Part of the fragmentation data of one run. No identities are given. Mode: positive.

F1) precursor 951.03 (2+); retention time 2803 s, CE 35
strong (>30%): 836.71 856.48 932.57 1045.63 1201.69
medium (5-30%): 343.08 601.59 658.08 714.55 758.49 780.12 827.59 828.37 845.48 918.67 933.77 942.44 969.65 1057.03 1125.55 1202.88 1314.78

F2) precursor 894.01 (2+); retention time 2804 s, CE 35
strong (>30%): 742.49 758.57 836.83 845.47 855.62 875.95 876.77 932.51 933.54 1045.59 1046.72 1201.71 1202.71
medium (5-30%): 601.44 658.23 714.55 743.49 759.59 780.32 856.61 1011.55 1314.96

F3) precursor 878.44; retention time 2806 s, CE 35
strong (>30%): 765.43 850.51 860.64 861.51
medium (5-30%): 551.27 579.23 650.45 664.42 666.35 692.38 748.45 749.45 761.37 763.49 764.65 779.46 832.50 833.47 842.57 843.51 849.79 859.82

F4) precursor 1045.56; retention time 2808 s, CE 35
strong (>30%): 1015.66 1027.56 1028.62
medium (5-30%): 521.39 634.23 698.35 741.55 758.49 827.38 845.66 997.61 1001.59 1009.56 1010.44 1011.47
weak (<5%): 828.46 931.53 983.49 1000.84

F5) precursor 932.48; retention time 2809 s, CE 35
strong (>30%): 888.46 902.55 914.59 915.50
medium (5-30%): 489.30 521.24 539.37 698.39 740.46 741.41 758.53 827.48 870.53 872.58 879.64 884.47 885.51 896.40 897.47 898.48 913.75 918.66

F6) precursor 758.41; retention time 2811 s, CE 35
strong (>30%): 714.52 740.46 741.41
medium (5-30%): 359.24 365.05 462.18 480.29 489.30 497.49 549.34 566.46 567.41 584.30 601.33 680.35 696.42 698.39 713.90 722.41 723.45 724.40 739.66

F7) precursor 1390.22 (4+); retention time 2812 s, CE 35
strong (>30%): 932.52 951.35 1045.62 1201.64 1202.70 1316.08 1334.65 1343.54 1437.64 1438.48 1475.14 1480.86 1505.69 1523.86 1556.05 1561.24 1594.17 1594.77 1627.11 1632.98 1670.40
medium (5-30%): 1632.31

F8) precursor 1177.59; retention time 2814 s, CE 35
strong (>30%): 878.51 1064.42 1149.72 1159.62 1160.53
medium (5-30%): 761.38 779.46 850.49 860.39 935.60 963.47 973.57 991.51 1046.37 1048.57 1078.61 1102.41 1131.57 1132.53 1133.50 1142.53 1159.00

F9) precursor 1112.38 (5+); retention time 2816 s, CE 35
strong (>30%): 932.49 958.80 959.58 1045.73 1053.43 1171.59 1196.27 1197.03 1201.69 1220.77 1224.75 1225.42 1253.05 1253.70 1281.80 1334.94 1343.57 1344.56 1437.62 1438.55
medium (5-30%): 1258.50 1332.14

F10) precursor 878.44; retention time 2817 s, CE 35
strong (>30%): 765.34 850.42 860.65 861.49
medium (5-30%): 480.34 551.28 579.28 650.43 664.34 666.44 692.45 747.43 748.39 749.41 761.50 763.51 779.41 832.65 833.48 842.68 843.54 859.86

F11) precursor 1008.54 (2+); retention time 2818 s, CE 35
strong (>30%): 836.77 932.55 951.09 951.70 971.51 1045.62 1084.59 1201.73
medium (5-30%): 601.55 714.71 758.49 780.01 845.51 933.59 942.43 972.56 990.88 991.68 1046.67 1171.70 1202.76 1314.80

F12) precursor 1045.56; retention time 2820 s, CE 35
strong (>30%): 1015.65 1027.68 1028.57
medium (5-30%): 521.27 741.53 758.63 845.53 983.50 997.65 1001.05 1001.72 1009.74 1010.69 1027.00
weak (<5%): 590.63 828.53 931.64

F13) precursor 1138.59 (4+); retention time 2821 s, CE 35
strong (>30%): 836.74 932.51 951.28 959.07 1045.61 1075.87 1110.59 1120.77 1122.91 1123.75 1201.52 1202.60 1250.88 1259.34 1343.73 1429.01 1437.65 1438.57
medium (5-30%): 953.15 998.67 1326.49 1332.29

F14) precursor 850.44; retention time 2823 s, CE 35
strong (>30%): 664.38 718.36 779.37 832.64 833.54
medium (5-30%): 480.17 491.40 526.41 551.28 605.34 639.59 647.40 690.40 722.42 723.51 740.50 762.34 765.37 813.98 817.78 818.61 831.65

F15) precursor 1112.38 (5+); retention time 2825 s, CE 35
strong (>30%): 959.37 1053.71 1172.02 1196.92 1201.74 1225.32 1253.27 1282.23 1344.03
medium (5-30%): 932.61 951.98 1045.70 1053.01 1171.27 1221.21 1251.56 1254.13 1259.08 1281.58 1334.59 1437.70 1438.58

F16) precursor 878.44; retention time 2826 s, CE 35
strong (>30%): 765.41 850.49 860.64 861.50
medium (5-30%): 551.47 650.43 664.49 666.28 692.39 747.47 748.49 749.51 761.42 763.46 764.64 779.46 832.50 833.49 842.69 843.51 849.83 859.85

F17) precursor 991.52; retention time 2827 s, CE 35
strong (>30%): 878.51 963.57 972.60 973.56 974.62
medium (5-30%): 551.36 664.40 763.38 764.50 777.32 805.35 860.57 861.57 862.50 874.48 876.39 877.51 892.64 946.49 955.59 956.48 962.45

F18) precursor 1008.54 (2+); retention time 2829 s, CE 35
strong (>30%): 836.78 932.57 951.30 971.53 1045.65 1201.75
medium (5-30%): 758.44 780.16 845.48 933.62 942.48 972.56 976.42 990.56 991.17 991.92 1046.68 1084.54 1171.65 1202.76 1240.68 1314.82

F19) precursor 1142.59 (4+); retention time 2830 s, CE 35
strong (>30%): 932.57 1045.51 1201.59 1437.59 1438.59
medium (5-30%): 758.50 836.52 839.27 951.33 959.20 1046.82 1126.31 1129.57 1175.41 1202.81 1207.06 1212.97 1250.77 1251.63 1258.64 1288.81 1428.77

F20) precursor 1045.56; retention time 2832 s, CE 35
strong (>30%): 1001.56 1015.61 1027.66 1028.61
medium (5-30%): 521.22 741.18 758.48 827.46 845.66 983.42 997.60 1009.58 1010.58 1027.00
weak (<5%): 590.38

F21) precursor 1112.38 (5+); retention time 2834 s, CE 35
strong (>30%): 959.66 1053.77 1196.90 1201.84 1225.41 1253.77 1438.08
medium (5-30%): 836.84 932.61 951.90 958.81 1045.81 1171.40 1172.05 1202.79 1221.34 1259.70 1281.87 1282.58 1334.62 1344.04 1438.92

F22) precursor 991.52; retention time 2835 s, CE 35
strong (>30%): 877.96 878.60 963.67 972.73 973.65 974.58
medium (5-30%): 551.45 649.36 664.55 692.40 761.48 763.51 764.49 777.56 805.49 860.44 861.54 876.65 892.50 946.57 956.53 962.88

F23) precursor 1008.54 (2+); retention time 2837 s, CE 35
strong (>30%): 836.74 932.56 951.33 971.57 1045.52 1201.76
medium (5-30%): 601.53 714.66 758.51 827.85 845.51 933.64 943.05 972.57 991.35 992.25 1046.56 1084.59 1171.78 1202.79 1240.67 1314.77

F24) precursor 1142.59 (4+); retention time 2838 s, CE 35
strong (>30%): 932.53 959.05 1045.61 1127.21 1175.43 1201.60 1212.96 1251.41 1337.85 1429.52 1437.16 1437.86 1438.59
medium (5-30%): 758.51 951.21 953.17 1110.93 1116.07 1129.64 1169.71 1202.48 1440.54

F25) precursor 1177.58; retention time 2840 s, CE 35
strong (>30%): 878.48 1064.56 1149.63 1159.62 1160.60
medium (5-30%): 551.39 779.39 832.57 860.44 935.59 947.61 973.36 991.62 1046.77 1047.71 1048.74 1078.62 1102.49 1132.48 1142.76 1158.84 1161.63

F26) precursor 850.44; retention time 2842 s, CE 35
strong (>30%): 664.38 718.28 779.35 832.64 833.46
medium (5-30%): 491.30 526.41 551.36 605.35 618.49 639.33 647.43 690.39 722.73 740.46 741.52 761.46 762.56 814.14 815.39 817.82 831.74

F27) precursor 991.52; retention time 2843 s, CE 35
strong (>30%): 878.53 963.68 972.67 973.57 974.51
medium (5-30%): 551.38 664.39 761.49 763.49 764.45 777.57 805.42 860.48 861.37 862.57 876.61 877.79 892.50 946.58 955.49 956.48 962.77

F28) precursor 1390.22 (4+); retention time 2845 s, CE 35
strong (>30%): 836.79 932.52 951.28 1045.55 1201.84 1315.39 1316.11 1343.52 1372.78 1429.04 1437.68 1474.98 1480.64 1505.52 1523.38 1555.38 1561.33 1594.28 1626.90 1632.66 1830.20
medium (5-30%): 1517.62

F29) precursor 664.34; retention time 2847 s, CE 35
strong (>30%): 636.35 646.41 647.34
medium (5-30%): 252.13 347.24 365.19 437.24 478.22 550.32 551.36 619.36 629.29 645.60
weak (<5%): 438.22 534.24 620.30 628.30

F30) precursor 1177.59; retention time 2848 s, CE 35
strong (>30%): 878.42 1064.48 1102.54 1149.61 1159.01 1159.65 1160.52
medium (5-30%): 779.54 832.56 860.41 935.60 947.51 963.44 991.76 1046.55 1048.52 1078.49 1132.46 1133.48 1141.64 1142.74 1161.41

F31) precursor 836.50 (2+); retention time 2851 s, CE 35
strong (>30%): 627.43 740.58 758.49 818.19 932.51 1045.56 1046.64 1201.68
medium (5-30%): 526.46 601.38 628.56 658.18 714.65 722.31 741.57 780.12 819.19 827.68 896.58 914.65 933.61 1202.84

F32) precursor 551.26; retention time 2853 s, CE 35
strong (>30%): 523.25 533.47 534.29
medium (5-30%): 252.11 347.20 363.14 381.16 437.19 438.19 506.32 515.26 516.28 532.74
weak (<5%): 248.98 324.16 409.19

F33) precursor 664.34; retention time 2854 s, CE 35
strong (>30%): 636.48 646.40 647.43
medium (5-30%): 252.08 347.29 365.21 478.38 550.43 551.29 618.09 619.33 629.37 645.74
weak (<5%): 476.11 516.22 533.45 534.31 535.29 628.69

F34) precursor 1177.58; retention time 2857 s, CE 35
strong (>30%): 878.48 1064.57 1149.47 1159.63 1160.54
medium (5-30%): 765.34 779.53 860.36 861.39 963.45 973.48 991.53 1046.26 1048.69 1062.89 1078.69 1102.74 1132.05 1132.79 1139.34 1142.62 1158.84

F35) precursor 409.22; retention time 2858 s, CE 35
strong (>30%): 178.09 206.09 263.09 391.07 392.17
medium (5-30%): 221.10 235.20 239.17 296.26 365.19 390.23
weak (<5%): 364.42 372.98 380.17 381.17 408.99

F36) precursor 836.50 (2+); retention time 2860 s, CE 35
strong (>30%): 601.59 627.47 740.58 758.49 818.84 932.54 1045.59 1201.76
medium (5-30%): 639.49 658.16 714.58 741.55 799.96 809.62 814.53 817.84 827.48 896.61 914.66 933.63 1046.67 1202.77

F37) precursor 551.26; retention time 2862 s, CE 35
strong (>30%): 533.19 534.27
medium (5-30%): 252.08 347.27 363.11 437.27 438.31 506.34 516.27 523.38
weak (<5%): 249.05 381.21 409.25 515.46

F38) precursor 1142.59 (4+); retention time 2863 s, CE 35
strong (>30%): 932.55 1045.61 1201.75 1437.21 1438.10
medium (5-30%): 758.45 836.58 839.43 951.38 958.91 998.56 1046.63 1111.22 1127.25 1129.97 1213.05 1258.45 1259.36 1289.20 1337.86 1429.09 1694.99

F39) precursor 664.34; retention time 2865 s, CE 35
strong (>30%): 636.30 646.44 647.50
medium (5-30%): 347.31 365.21 437.34 478.29 550.55 551.29 618.49 619.47 628.23 629.39 645.63
weak (<5%): 252.16 438.30 534.38

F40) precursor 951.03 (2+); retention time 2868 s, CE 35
strong (>30%): 836.74 856.48 932.63 1045.65 1201.76
medium (5-30%): 343.20 587.41 601.53 658.12 758.53 779.99 845.52 931.96 933.70 942.42 969.52 1046.85 1056.53 1125.67 1202.88 1314.87 1428.00

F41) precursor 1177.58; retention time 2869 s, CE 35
strong (>30%): 878.41 1064.64 1149.64 1159.63 1160.59
medium (5-30%): 779.39 850.49 860.53 950.61 963.62 991.50 1046.58 1063.85 1078.60 1102.04 1102.73 1131.74 1132.68 1141.37 1142.47 1148.83 1158.78

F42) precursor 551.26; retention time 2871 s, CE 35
strong (>30%): 533.49 534.32
medium (5-30%): 252.07 347.16 363.15 381.16 437.38 438.26 506.30 516.23 523.29 532.60
weak (<5%): 249.13 365.25 515.15 522.68

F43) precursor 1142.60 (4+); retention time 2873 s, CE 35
strong (>30%): 836.76 932.61 959.23 1045.63 1201.56 1429.08 1437.59 1438.52
medium (5-30%): 758.44 845.54 848.27 933.69 951.27 953.12 1046.62 1126.96 1175.42 1202.55 1213.25 1251.10 1258.87 1694.85

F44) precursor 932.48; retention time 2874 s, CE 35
strong (>30%): 902.47 914.47 915.52
medium (5-30%): 521.18 698.31 741.48 758.47 817.99 870.48 884.62 887.99 888.62 896.45 897.50 898.54 913.35 919.80
weak (<5%): 780.30 827.60 879.61 885.72 909.38

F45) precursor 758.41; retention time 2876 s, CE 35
strong (>30%): 714.38 740.62 741.46
medium (5-30%): 359.11 434.14 480.27 497.22 521.12 566.32 567.30 584.48 602.26 663.64 680.40 696.39 697.73 698.47 706.42 721.99 722.75 723.54 739.91

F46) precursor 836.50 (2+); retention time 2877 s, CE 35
strong (>30%): 601.61 627.49 714.71 740.55 758.50 819.30 932.57 933.64 1045.62 1046.66 1201.74
medium (5-30%): 599.46 628.50 657.95 741.55 759.51 818.50 827.49 828.34 896.66 914.57 1202.78

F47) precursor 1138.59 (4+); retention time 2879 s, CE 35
strong (>30%): 932.51 958.85 1045.57 1119.72 1120.75 1123.73 1201.99 1343.54 1437.50 1438.50
medium (5-30%): 836.69 951.20 1025.68 1063.36 1076.45 1110.84 1121.75 1169.99 1325.57 1375.02 1428.75 1429.58

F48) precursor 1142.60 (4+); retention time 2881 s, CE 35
strong (>30%): 836.76 932.52 951.31 953.33 958.93 1045.66 1129.82 1201.84 1428.96 1437.22 1437.97
medium (5-30%): 758.50 845.47 1116.01 1175.38 1201.17 1212.82 1251.07 1259.10 1288.94 1337.72 1694.93

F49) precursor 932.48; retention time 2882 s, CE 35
strong (>30%): 902.56 913.82 914.55 915.50
medium (5-30%): 359.15 503.37 521.32 539.22 590.48 698.37 723.36 741.48 758.44 827.35 872.75 884.60 885.85 888.56 896.42 897.43 912.13
weak (<5%): 903.78

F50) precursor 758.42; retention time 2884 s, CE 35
strong (>30%): 714.49 740.47 741.43
medium (5-30%): 270.01 359.18 479.43 480.33 497.33 549.42 566.34 567.28 584.44 663.52 680.38 696.58 698.48 713.82 722.49 723.50 724.57 728.53 739.76

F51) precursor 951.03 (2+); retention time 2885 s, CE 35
strong (>30%): 836.70 856.56 932.49 1045.63 1201.66
medium (5-30%): 601.50 658.08 714.65 758.45 780.25 827.68 845.50 857.55 933.61 942.70 969.69 1046.62 1056.63 1125.63 1143.52 1202.75 1314.82

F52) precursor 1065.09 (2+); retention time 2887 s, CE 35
strong (>30%): 758.46 836.77 845.42 932.55 942.74 951.06 951.70 1045.55 1046.63 1047.60 1197.62 1201.68 1202.74 1314.87
medium (5-30%): 780.02 827.84 933.58 1032.48 1084.59 1198.68 1284.78 1427.83

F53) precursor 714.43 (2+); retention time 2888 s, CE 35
strong (>30%): 383.28 601.48 696.38 697.09 705.73 758.48 932.58 1045.61
medium (5-30%): 468.46 496.44 583.53 592.53 652.44 657.91 669.65 670.52 692.56 695.60 845.58 933.70 1046.68 1201.70

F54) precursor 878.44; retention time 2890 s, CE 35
strong (>30%): 765.48 850.49 859.95 860.68 861.51
medium (5-30%): 480.26 551.30 579.44 650.43 664.46 692.45 748.36 749.40 761.43 763.52 764.85 779.37 832.62 833.49 842.73 843.54 849.82

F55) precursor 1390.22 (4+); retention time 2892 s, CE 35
strong (>30%): 932.62 951.34 1045.68 1202.00 1316.41 1343.54 1437.64 1438.56 1481.01 1506.07 1523.63 1556.48 1561.23 1561.97 1594.58 1632.71 1633.47 1670.77
medium (5-30%): 1315.69 1517.84 1595.24 1830.20

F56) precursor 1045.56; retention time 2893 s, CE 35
strong (>30%): 1015.61 1027.66 1028.68
medium (5-30%): 521.12 573.07 634.46 741.47 758.49 827.56 845.49 931.56 983.46 997.54 1001.55 1009.63 1010.53 1026.91
weak (<5%): 828.60 992.70 1011.73

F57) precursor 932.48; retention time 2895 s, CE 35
strong (>30%): 888.55 902.55 913.90 914.61 915.56
medium (5-30%): 521.28 539.29 573.21 590.43 698.30 741.43 758.50 827.45 870.42 879.85 884.63 885.69 896.47 897.47 898.37 901.89 916.85

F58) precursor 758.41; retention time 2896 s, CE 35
strong (>30%): 739.90 740.51 741.48
medium (5-30%): 270.20 359.19 383.17 479.41 480.25 497.28 566.32 567.31 601.23 644.09 680.31 696.32 697.63 698.50 713.93 714.62 722.35 723.48 724.48

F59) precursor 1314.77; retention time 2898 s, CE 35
strong (>30%): 1270.81 1284.90 1296.81 1297.79
medium (5-30%): 539.29 557.47 758.60 808.50 826.56 921.69 939.61 1053.68 1122.72 1140.78 1158.63 1236.91 1237.97 1252.79 1254.07 1254.72 1278.82 1279.72

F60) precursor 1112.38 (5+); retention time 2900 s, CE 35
strong (>30%): 932.59 951.40 959.19 1045.66 1053.29 1171.50 1196.18 1196.80 1201.52 1202.24 1220.85 1224.85 1225.56 1253.47 1281.86 1343.47 1344.41 1437.63 1438.65
medium (5-30%): 1251.36 1332.21 1335.11

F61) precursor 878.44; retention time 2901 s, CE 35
strong (>30%): 765.48 850.45 860.61 861.48
medium (5-30%): 480.38 551.24 650.47 664.42 666.33 692.46 747.57 749.47 761.41 763.54 764.72 779.42 832.70 833.57 842.72 843.51 849.84 859.93

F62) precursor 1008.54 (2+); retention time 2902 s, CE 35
strong (>30%): 836.80 932.53 951.36 971.54 1045.59 1201.75
medium (5-30%): 601.50 758.46 780.16 845.56 933.54 942.45 972.57 990.59 991.49 1046.64 1084.55 1085.61 1171.66 1202.78 1314.80 1315.83

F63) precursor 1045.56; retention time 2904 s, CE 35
strong (>30%): 1015.59 1027.56 1028.60
medium (5-30%): 391.14 521.14 741.45 758.46 983.62 997.61 1001.71 1009.68 1010.59
weak (<5%): 845.49 931.62 1001.09

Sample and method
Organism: Homo sapiens
MS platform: Thermo LTQ XL
Preparation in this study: Sweat pooled, frozen, lyophilized; SDS-PAGE in 2 gels (175 ug peptides or 2 ug protein), slices excised, in-gel digested, reversed-phase nanoLC-MS/MS (Easy-Spray PepMap) on LTQ XL.
Study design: In-gel proteomic characterization of pooled exercise-induced sweat to deepen coverage of the sweat protein content. Pooled sweat was separated on two SDS-PAGE gels with different loading (peptide-based vs protein-based), and gel slices were analysed.
Sample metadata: material: sweat; fraction: gel slice 7; method: gel loaded with 175ug_Peptide; treatment: exercise on treadmill
Project: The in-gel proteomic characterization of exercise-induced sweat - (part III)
